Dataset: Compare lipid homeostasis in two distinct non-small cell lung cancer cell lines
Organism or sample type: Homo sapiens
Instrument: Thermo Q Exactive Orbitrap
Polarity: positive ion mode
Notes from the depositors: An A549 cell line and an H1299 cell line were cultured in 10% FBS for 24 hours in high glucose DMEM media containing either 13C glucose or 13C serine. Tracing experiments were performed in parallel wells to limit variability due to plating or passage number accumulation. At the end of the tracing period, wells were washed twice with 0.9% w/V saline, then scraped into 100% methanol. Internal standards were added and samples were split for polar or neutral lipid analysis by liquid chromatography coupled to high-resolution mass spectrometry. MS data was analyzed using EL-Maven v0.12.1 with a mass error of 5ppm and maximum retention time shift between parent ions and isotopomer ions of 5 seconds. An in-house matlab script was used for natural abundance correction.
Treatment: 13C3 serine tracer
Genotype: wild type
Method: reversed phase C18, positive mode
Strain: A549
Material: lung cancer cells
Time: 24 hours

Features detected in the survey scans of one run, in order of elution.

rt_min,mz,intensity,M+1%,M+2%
13.23,261.2574,2.0e5,-,-
13.24,786.6724,2.4e6,-,-
13.24,806.6469,2.1e6,-,-
13.24,807.6504,1.8e6,-,-
13.24,768.6621,1.7e6,64,-
13.24,1327.2004,1.6e6,31,-
13.24,766.6547,1.3e6,60,-
13.24,287.2729,1.1e6,-,-
13.24,603.4964,9.2e5,38,-
13.24,563.5032,6.5e5,55,-
13.24,233.2261,6.2e5,-,-
13.24,247.2417,5.0e5,-,-
13.24,606.6079,4.0e5,-,-
13.24,217.1949,3.5e5,-,-
13.24,876.6067,3.1e5,-,-
13.24,357.1469,3.0e5,-,-
13.24,764.6766,2.7e5,-,-
13.24,625.5765,2.5e5,-,-
13.24,325.3096,2.5e5,-,-
13.24,986.8855,2.1e5,-,-
13.26,784.6654,2.0e6,55,-
13.26,904.8266,8.9e5,-,-
13.26,636.5562,5.5e5,51,-
13.26,299.2729,5.1e5,-,-
13.26,880.7441,2.4e5,-,-
13.26,641.3027,2.3e5,-,-
13.27,817.6769,2.0e6,67,71
13.27,850.6283,1.1e6,-,-
13.27,842.5666,5.0e5,-,-
13.27,591.5701,4.2e5,-,-
13.29,871.6137,7.2e5,45,-
13.29,927.5686,4.7e5,-,-
13.29,925.5680,2.5e5,-,-
13.30,804.5878,2.4e6,55,-
13.30,867.6094,1.7e6,63,91
13.30,820.5822,1.6e6,57,-
13.30,893.6619,1.1e6,33,-
13.30,892.6608,9.7e5,-,-
13.30,827.5732,4.8e5,-,-
13.30,387.3808,3.6e5,-,-
